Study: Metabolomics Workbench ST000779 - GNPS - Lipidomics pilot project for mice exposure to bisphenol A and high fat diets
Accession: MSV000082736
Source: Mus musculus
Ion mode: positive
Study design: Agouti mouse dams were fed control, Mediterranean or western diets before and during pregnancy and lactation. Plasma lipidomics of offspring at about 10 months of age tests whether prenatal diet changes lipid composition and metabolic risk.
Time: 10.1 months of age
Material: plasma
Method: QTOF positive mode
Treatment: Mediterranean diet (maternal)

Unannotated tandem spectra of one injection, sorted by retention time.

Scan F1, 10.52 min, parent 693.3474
BEGIN PEAKS
1) 161.133,2
2) 369.352,28
3) 370.356,60
4) 371.359,60
5) 372.363,20
6) 385.313,3
7) 465.373,2
8) 627.535,2
9) 673.593,100
10) 676.606,2
END PEAKS

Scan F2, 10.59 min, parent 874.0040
BEGIN PEAKS
1) 381.355,6
2) 529.501,2
3) 575.499,2
4) 576.503,3
5) 577.519,81
6) 603.537,16
7) 618.174,3
8) 678.617,2
9) 841.752,4
10) 859.771,100
END PEAKS

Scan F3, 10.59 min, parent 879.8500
BEGIN PEAKS
1) 577.518,30
2) 578.522,57
3) 579.525,100
4) 580.528,75
5) 603.535,10
6) 604.538,32
7) 605.541,61
8) 606.544,53
9) 859.774,21
10) 862.782,7
END PEAKS

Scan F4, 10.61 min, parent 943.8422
BEGIN PEAKS
1) 59.064,8
2) 601.521,1
3) 603.533,6
4) 605.554,1
5) 623.501,2
6) 625.516,10
7) 627.532,2
8) 904.897,1
9) 907.772,91
10) 943.843,100
END PEAKS

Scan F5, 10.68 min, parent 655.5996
BEGIN PEAKS
1) 243.211,1
2) 287.256,14
3) 347.294,1
4) 361.311,6
5) 369.353,10
6) 371.357,3
7) 373.312,4
8) 397.384,4
9) 649.592,52
10) 655.594,100
END PEAKS

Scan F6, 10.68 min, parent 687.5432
BEGIN PEAKS
1) 287.256,15
2) 361.311,2
3) 369.350,7
4) 383.370,2
5) 385.308,1
6) 397.385,2
7) 649.593,29
8) 655.508,1
9) 655.595,100
10) 687.550,76
END PEAKS

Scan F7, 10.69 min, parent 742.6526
BEGIN PEAKS
1) 161.132,2
2) 287.257,4
3) 369.353,6
4) 383.365,2
5) 397.382,40
6) 649.592,12
7) 655.596,47
8) 687.547,100
9) 687.604,47
10) 742.649,11
END PEAKS

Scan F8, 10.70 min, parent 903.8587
BEGIN PEAKS
1) 577.517,4
2) 601.518,7
3) 602.523,15
4) 603.535,52
5) 604.538,100
6) 605.550,7
7) 606.554,13
8) 630.553,5
9) 864.799,10
10) 886.795,9
END PEAKS

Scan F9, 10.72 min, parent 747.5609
BEGIN PEAKS
1) 319.193,5
2) 329.245,5
3) 337.206,2
4) 369.350,7
5) 379.219,3
6) 383.368,17
7) 671.568,1
8) 697.589,100
9) 730.645,4
10) 747.561,41
END PEAKS

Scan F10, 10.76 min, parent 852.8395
BEGIN PEAKS
1) 327.230,1
2) 551.503,58
3) 579.534,100
4) 607.567,3
5) 723.606,36
6) 735.605,17
END PEAKS

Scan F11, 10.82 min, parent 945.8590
BEGIN PEAKS
1) 59.064,7
2) 601.519,15
3) 603.535,60
4) 605.550,6
5) 629.550,20
6) 631.566,94
7) 633.581,28
8) 657.583,5
9) 930.848,11
10) 945.859,100
END PEAKS

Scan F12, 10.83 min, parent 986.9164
BEGIN PEAKS
1) 601.520,1
2) 603.534,6
3) 629.553,2
4) 631.566,14
5) 633.579,3
6) 641.586,3
7) 665.597,2
8) 930.851,2
9) 945.857,100
10) 986.903,31
END PEAKS

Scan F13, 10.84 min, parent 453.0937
BEGIN PEAKS
1) 215.181,2
2) 217.018,36
3) 259.065,100
4) 359.030,3
5) 385.359,2
6) 397.383,96
7) 428.325,2
8) 429.091,3
9) 445.368,12
10) 453.092,22
END PEAKS

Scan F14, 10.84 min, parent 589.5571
BEGIN PEAKS
1) 217.019,30
2) 259.065,100
3) 359.027,5
4) 395.073,12
5) 397.384,53
6) 417.377,5
7) 445.364,8
8) 445.385,4
9) 453.096,18
10) 589.554,41
END PEAKS

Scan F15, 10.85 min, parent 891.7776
BEGIN PEAKS
1) 579.536,12
2) 601.518,14
3) 869.016,1
4) 871.773,100
5) 891.775,7
END PEAKS

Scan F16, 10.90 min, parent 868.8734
BEGIN PEAKS
1) 579.536,28
2) 580.539,93
3) 581.542,100
4) 699.607,7
5) 866.063,3
END PEAKS

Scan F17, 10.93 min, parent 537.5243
BEGIN PEAKS
1) 195.034,2
2) 201.044,4
3) 219.055,7
4) 238.999,3
5) 283.240,2
6) 297.269,3
7) 370.355,18
8) 395.073,10
9) 395.368,27
10) 537.523,100
END PEAKS

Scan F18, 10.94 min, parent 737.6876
BEGIN PEAKS
1) 243.213,2
2) 247.242,2
3) 341.313,2
4) 355.338,1
5) 369.352,100
6) 537.341,1
7) 537.527,11
8) 579.537,1
9) 607.571,5
10) 642.614,15
END PEAKS

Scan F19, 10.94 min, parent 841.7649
BEGIN PEAKS
1) 369.353,13
2) 537.528,2
3) 607.573,1
4) 642.596,1
5) 642.620,1
6) 737.467,1
7) 737.628,5
8) 737.693,17
9) 783.559,1
10) 841.762,100
END PEAKS

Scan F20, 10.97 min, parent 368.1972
BEGIN PEAKS
1) 147.115,11
2) 161.132,13
3) 173.129,31
4) 175.148,13
5) 201.165,14
6) 256.964,11
7) 257.227,100
8) 292.992,11
9) 307.981,14
10) 325.988,11
END PEAKS

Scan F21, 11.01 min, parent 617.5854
BEGIN PEAKS
1) 57.074,1
2) 267.269,1
3) 558.165,2
4) 589.556,10
5) 591.521,1
6) 591.569,25
7) 607.566,69
8) 617.586,100
END PEAKS

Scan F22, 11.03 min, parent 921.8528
BEGIN PEAKS
1) 577.521,17
2) 578.520,6
3) 593.586,14
4) 605.551,71
5) 607.565,47
6) 622.586,7
7) 633.584,18
8) 648.602,8
9) 906.766,16
10) 906.851,100
END PEAKS

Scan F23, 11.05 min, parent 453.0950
BEGIN PEAKS
1) 217.018,90
2) 258.252,1
3) 259.065,100
4) 411.047,12
5) 453.094,22
END PEAKS

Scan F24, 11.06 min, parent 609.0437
BEGIN PEAKS
1) 195.038,3
2) 217.018,33
3) 259.065,100
4) 393.036,33
5) 411.046,5
6) 415.211,1
7) 453.093,27
8) 453.233,2
9) 453.275,1
10) 609.045,7
END PEAKS

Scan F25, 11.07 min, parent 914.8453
BEGIN PEAKS
1) 305.245,3
2) 565.555,4
3) 599.502,5
4) 615.571,4
5) 617.587,26
6) 619.603,8
7) 641.586,3
8) 687.606,100
9) 897.825,13
10) 914.848,41
END PEAKS

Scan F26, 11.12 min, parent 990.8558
BEGIN PEAKS
1) 599.504,4
2) 603.026,2
3) 645.616,2
4) 687.627,10
5) 797.060,2
6) 881.760,3
7) 967.869,3
8) 973.075,1
9) 984.894,29
10) 990.856,100
END PEAKS

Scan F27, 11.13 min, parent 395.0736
BEGIN PEAKS
1) 140.986,11
2) 158.997,4
3) 195.035,4
4) 201.044,99
5) 219.055,87
6) 250.990,5
7) 269.006,4
8) 311.033,4
9) 312.021,4
10) 395.072,100
END PEAKS

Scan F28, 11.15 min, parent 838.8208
BEGIN PEAKS
1) 537.524,6
2) 551.506,9
3) 565.555,100
4) 579.536,2
5) 593.587,5
6) 661.413,1
7) 661.589,47
8) 761.508,1
9) 773.540,1
10) 821.797,8
END PEAKS

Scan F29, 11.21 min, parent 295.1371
BEGIN PEAKS
1) 59.064,1
2) 116.969,20
3) 134.979,3
4) 152.989,2
5) 195.036,91
6) 237.084,100
7) 295.135,1
END PEAKS

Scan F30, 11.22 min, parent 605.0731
BEGIN PEAKS
1) 195.036,2
2) 217.018,40
3) 237.083,2
4) 397.385,13
5) 411.046,35
6) 587.045,1
7) 593.585,100
8) 605.070,4
END PEAKS

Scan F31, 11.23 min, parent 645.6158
BEGIN PEAKS
1) 607.566,55
2) 619.600,100
3) 645.616,42
END PEAKS

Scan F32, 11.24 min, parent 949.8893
BEGIN PEAKS
1) 59.064,5
2) 619.601,1
3) 916.842,3
4) 921.824,69
5) 931.790,25
6) 949.877,100
END PEAKS

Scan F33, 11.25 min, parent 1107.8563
BEGIN PEAKS
1) 217.018,7
2) 913.818,63
3) 921.822,29
4) 931.768,4
5) 931.801,6
6) 931.877,4
7) 949.869,100
8) 957.811,13
9) 957.893,24
10) 1107.845,59
END PEAKS

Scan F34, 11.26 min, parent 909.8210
BEGIN PEAKS
1) 606.649,1
2) 607.565,52
3) 608.568,100
4) 906.981,2
END PEAKS

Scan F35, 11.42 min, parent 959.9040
BEGIN PEAKS
1) 59.064,6
2) 899.769,1
3) 923.838,31
4) 933.645,1
5) 933.788,6
6) 933.890,35
7) 934.170,1
8) 956.873,1
9) 959.910,100
END PEAKS

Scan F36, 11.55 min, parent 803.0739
BEGIN PEAKS
1) 217.018,3
2) 377.062,2
3) 393.036,100
4) 609.045,42
5) 803.071,40
END PEAKS

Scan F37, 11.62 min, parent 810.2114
BEGIN PEAKS
1) 184.073,3
2) 557.164,2
3) 616.178,99
4) 810.208,100
END PEAKS

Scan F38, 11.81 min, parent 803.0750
BEGIN PEAKS
1) 217.018,3
2) 377.062,2
3) 393.036,100
4) 609.047,40
5) 803.072,40
END PEAKS

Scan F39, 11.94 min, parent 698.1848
BEGIN PEAKS
1) 498.151,2
2) 521.140,13
3) 579.146,2
4) 582.168,1
5) 594.169,11
6) 612.179,3
7) 626.159,5
8) 638.159,18
9) 656.168,100
10) 698.180,49
END PEAKS

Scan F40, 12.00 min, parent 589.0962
BEGIN PEAKS
1) 201.044,23
2) 219.054,22
3) 239.000,1
4) 393.832,1
5) 395.072,100
6) 448.994,1
7) 469.057,2
8) 529.083,2
9) 530.989,1
10) 589.098,10
END PEAKS

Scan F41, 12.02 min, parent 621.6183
BEGIN PEAKS
1) 195.033,2
2) 201.044,3
3) 219.054,5
4) 395.073,28
5) 427.012,2
6) 445.022,5
7) 588.945,2
8) 589.100,4
9) 603.032,3
10) 621.616,100
END PEAKS

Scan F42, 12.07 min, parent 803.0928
BEGIN PEAKS
1) 217.018,3
2) 377.062,2
3) 393.037,100
4) 609.047,41
END PEAKS

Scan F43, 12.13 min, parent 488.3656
BEGIN PEAKS
1) 165.091,8
2) 233.191,9
3) 238.999,7
4) 277.217,15
5) 359.207,49
6) 428.013,16
7) 430.378,10
8) 445.023,7
9) 446.026,46
10) 471.331,100
END PEAKS

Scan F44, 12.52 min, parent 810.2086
BEGIN PEAKS
1) 184.074,2
2) 557.163,2
3) 616.177,100
4) 810.207,98
END PEAKS

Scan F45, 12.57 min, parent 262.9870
BEGIN PEAKS
1) 104.993,100
2) 142.977,16
3) 143.056,19
4) 161.065,32
5) 162.006,20
6) 180.017,16
7) 180.979,25
8) 195.036,33
9) 203.114,40
10) 221.094,16
END PEAKS

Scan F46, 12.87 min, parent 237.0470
BEGIN PEAKS
1) 88.938,4
2) 114.953,1
3) 116.968,58
4) 134.979,5
5) 152.989,3
6) 195.036,100
END PEAKS

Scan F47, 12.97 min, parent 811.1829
BEGIN PEAKS
1) 558.167,2
2) 616.177,20
3) 617.180,100
END PEAKS

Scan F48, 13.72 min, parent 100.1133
BEGIN PEAKS
1) 53.042,4
2) 54.891,1
3) 55.058,100
4) 58.068,3
5) 71.952,1
6) 83.087,53
7) 100.113,30
END PEAKS

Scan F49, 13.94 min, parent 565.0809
BEGIN PEAKS
1) 195.035,26
2) 268.949,3
3) 295.002,1
4) 310.997,5
5) 329.008,14
6) 353.043,3
7) 371.055,100
8) 565.083,7
END PEAKS

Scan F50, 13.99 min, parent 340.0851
BEGIN PEAKS
1) 212.937,12
2) 234.960,12
3) 256.965,30
4) 257.968,43
5) 274.975,54
6) 275.979,99
7) 292.988,29
8) 293.988,43
9) 298.953,100
10) 316.964,29
END PEAKS
